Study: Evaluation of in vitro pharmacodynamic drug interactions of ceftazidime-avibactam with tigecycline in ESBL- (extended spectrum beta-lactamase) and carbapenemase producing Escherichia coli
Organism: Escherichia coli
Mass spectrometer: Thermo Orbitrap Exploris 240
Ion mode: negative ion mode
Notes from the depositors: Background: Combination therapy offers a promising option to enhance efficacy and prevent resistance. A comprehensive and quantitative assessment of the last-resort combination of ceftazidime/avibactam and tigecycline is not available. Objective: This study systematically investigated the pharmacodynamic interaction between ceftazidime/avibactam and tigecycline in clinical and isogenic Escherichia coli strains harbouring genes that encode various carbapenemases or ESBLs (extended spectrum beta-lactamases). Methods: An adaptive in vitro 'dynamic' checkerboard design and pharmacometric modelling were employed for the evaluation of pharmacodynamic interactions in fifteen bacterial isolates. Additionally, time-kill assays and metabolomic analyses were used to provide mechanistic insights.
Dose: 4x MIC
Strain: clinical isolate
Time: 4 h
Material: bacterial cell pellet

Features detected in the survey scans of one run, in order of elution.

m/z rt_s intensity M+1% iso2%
61.0181 1 2.0e6 - -
65.0146 1 1.6e6 - -
90.0098 1 1.9e5 - -
65.0146 2 9.4e5 - -
119.0171 2 3.2e5 - -
83.0251 3 1.3e6 - -
171.8320 3 1.3e5 - -
141.0171 4 6.3e5 - -
167.8369 4 3.6e5 - -
107.0364 7 5.5e5 - -
145.0521 7 4.4e5 5 -
130.0412 7 3.0e5 - -
131.0365 7 2.4e5 - -
133.0521 7 2.4e5 - -
159.0678 7 2.1e5 - -
105.0459 7 2.0e5 - -
121.0521 7 1.9e5 - -
138.0674 7 1.5e5 - -
66.0098 7 1.2e5 - -
172.0631 7 1.1e5 - -
90.0098 7 1.1e5 - -
104.0256 7 1.1e5 - -
173.0835 7 1.1e5 - -
144.0569 7 1.1e5 - -
213.0896 7 9.6e4 - -
146.0725 7 8.6e4 - -
162.0675 7 8.0e4 - -
106.0410 8 2.1e6 16 -
155.0019 8 8.1e5 - -
65.0146 9 8.9e5 - -
141.0171 10 6.5e5 - -
61.0181 11 2.1e6 - -
119.0171 11 3.4e5 - -
167.8369 11 4.6e5 - -
171.8320 13 1.7e5 - -
65.0146 13 1.1e6 - -
145.0522 13 3.1e5 - -
105.0460 13 1.4e5 - -
134.0362 13 9.4e4 - -
61.0182 14 2.0e6 - -
123.0566 15 1.1e5 - -
61.0182 16 2.0e6 - -
109.0409 16 4.5e5 - -
107.0365 16 3.5e5 - -
132.0569 16 2.7e5 - -
107.0445 16 2.5e5 - -
130.0413 16 1.9e5 - -
118.0413 16 1.7e5 - -
163.0628 16 1.7e5 - -
157.0522 16 1.5e5 - -
131.0365 16 1.3e5 - -
147.0678 16 1.1e5 - -
148.0518 16 1.1e5 - -
198.0787 16 9.4e4 - -
155.0020 17 8.0e5 - -
85.0296 18 2.1e5 - -
73.0304 18 9.4e4 - -
65.0146 19 1.4e6 - -
144.0569 19 9.1e4 - -
107.0364 21 4.1e5 - -
91.0303 21 3.8e5 - -
145.0522 21 2.8e5 - -
124.0518 21 2.7e5 8 -
132.0569 21 2.4e5 - -
107.0445 21 2.2e5 - -
68.0143 21 2.2e5 - -
92.0255 21 2.1e5 - -
130.0412 21 2.0e5 - -
120.0569 21 1.8e5 - -
133.0521 21 1.8e5 - -
118.0412 21 1.6e5 - -
131.0365 21 1.4e5 - -
65.9986 21 1.3e5 - -
148.0518 21 1.2e5 - -
121.0522 21 1.1e5 - -
110.0361 21 1.0e5 - -
122.0362 21 9.9e4 - -
66.0098 21 9.9e4 - -
136.0518 21 9.6e4 - -
147.0679 21 9.2e4 - -
150.0675 21 9.2e4 - -
138.0675 21 8.6e4 - -
96.0568 21 7.9e4 - -
107.0252 21 7.7e4 - -
159.0679 21 2.1e5 - -
173.0835 21 1.3e5 - -
175.0628 21 9.3e4 - -
116.0256 21 7.7e4 - -
141.0171 22 6.8e5 - -
171.0679 22 3.7e5 12 -
186.0788 22 2.5e5 - -
157.0522 22 2.5e5 11 -
198.0787 22 1.7e5 - -
225.0896 22 1.5e5 - -
213.0896 22 1.5e5 - -
172.0631 22 1.3e5 - -
210.0787 22 1.2e5 - -
200.0944 22 1.2e5 - -
183.0678 22 1.0e5 - -
212.0943 22 9.9e4 - -
185.0836 22 9.8e4 - -
184.0631 22 9.5e4 - -
189.0784 22 9.0e4 - -
237.0897 22 7.8e4 - -
177.0784 22 7.8e4 - -
162.0675 22 7.8e4 - -
61.0182 23 1.9e6 - -
61.0182 25 2.0e6 - -
106.0412 25 1.7e6 - -
167.8369 26 4.2e5 - -
171.8321 26 1.6e5 - -
106.0412 28 2.0e6 - -
107.0364 28 4.4e5 - -
145.0522 28 2.8e5 - -
124.0518 28 2.7e5 - -
131.0365 28 1.6e5 - -
65.9986 28 1.1e5 - -
122.0362 28 1.0e5 - -
138.0675 28 8.8e4 - -
134.0726 28 8.8e4 15 -
85.0296 29 2.5e5 - -
90.0099 29 8.9e4 - -
61.0182 30 2.0e6 - -
109.0409 30 5.4e5 5 -
132.0569 30 3.6e5 - -
107.0445 30 3.1e5 - -
120.0569 30 2.3e5 - -
130.0412 30 2.3e5 - -
118.0412 30 1.9e5 - -
147.0679 30 1.6e5 - -
105.0460 30 1.4e5 - -
121.0521 30 1.4e5 - -
148.0518 30 1.3e5 - -
144.0569 30 1.2e5 - -
134.0362 30 1.1e5 - -
150.0675 30 1.0e5 - -
66.0098 30 9.6e4 - -
107.0252 30 7.9e4 - -
73.0306 32 9.0e4 - -
225.0897 34 1.4e5 - -
210.0787 34 1.3e5 14 -
237.0896 34 1.0e5 - -
187.0628 34 8.2e4 - -
65.0146 36 8.7e5 - -
145.0522 36 2.2e5 - -
136.8634 39 9.9e4 - -
171.0679 40 5.4e5 - -
198.0787 40 2.5e5 - -
173.0835 40 1.9e5 - -
184.0631 40 1.3e5 - -
189.0784 40 1.2e5 - -
175.0627 40 1.2e5 - -
161.0835 40 1.1e5 - -
134.8663 40 1.4e5 - -
683.5410 40 1.3e5 - -
489.2779 41 1.8e6 33 -
165.0410 41 1.6e6 4 7
65.0146 41 1.5e6 - -
567.5109 41 7.7e5 40 24
623.5736 41 5.8e5 48 -
625.5049 41 5.0e5 46 -
701.5300 41 4.2e5 55 -
366.3384 41 4.1e5 - -
697.5562 41 3.8e5 48 -
539.4796 41 3.6e5 39 -
651.5205 41 3.4e5 42 -
653.5366 41 3.2e5 - -
511.4483 41 2.2e5 - -
581.5271 41 2.2e5 39 -
609.5212 41 2.1e5 - -
133.0521 41 1.8e5 - -
726.5586 41 1.6e5 - -
166.0406 41 1.6e5 - -
585.3288 41 1.5e5 - -
679.5518 41 1.4e5 63 -
459.3267 41 1.1e5 - -
609.5581 41 1.1e5 - -
149.0097 41 1.0e5 - -
621.5577 41 9.1e4 - -
121.0297 41 9.0e4 - -
623.4891 41 8.8e4 - -
639.5212 41 7.5e4 - -
451.4524 41 1.5e6 34 -
727.5666 41 1.3e6 50 13
313.0787 41 1.2e6 - -
449.4368 41 1.1e6 34 -
493.4993 41 1.1e6 30 -
491.4836 41 9.0e5 36 -
535.5462 41 7.6e5 37 -
507.5147 41 4.6e5 49 -
577.5933 41 4.4e5 34 -
533.5305 41 3.4e5 47 -
236.1056 41 3.3e5 - -
393.3746 41 3.3e5 33 -
85.0296 41 2.7e5 - -
297.0471 41 2.7e5 - -
571.4978 41 2.6e5 48 -
485.4217 41 2.4e5 - -
314.0779 41 2.1e5 - -
598.5168 41 2.1e5 - -
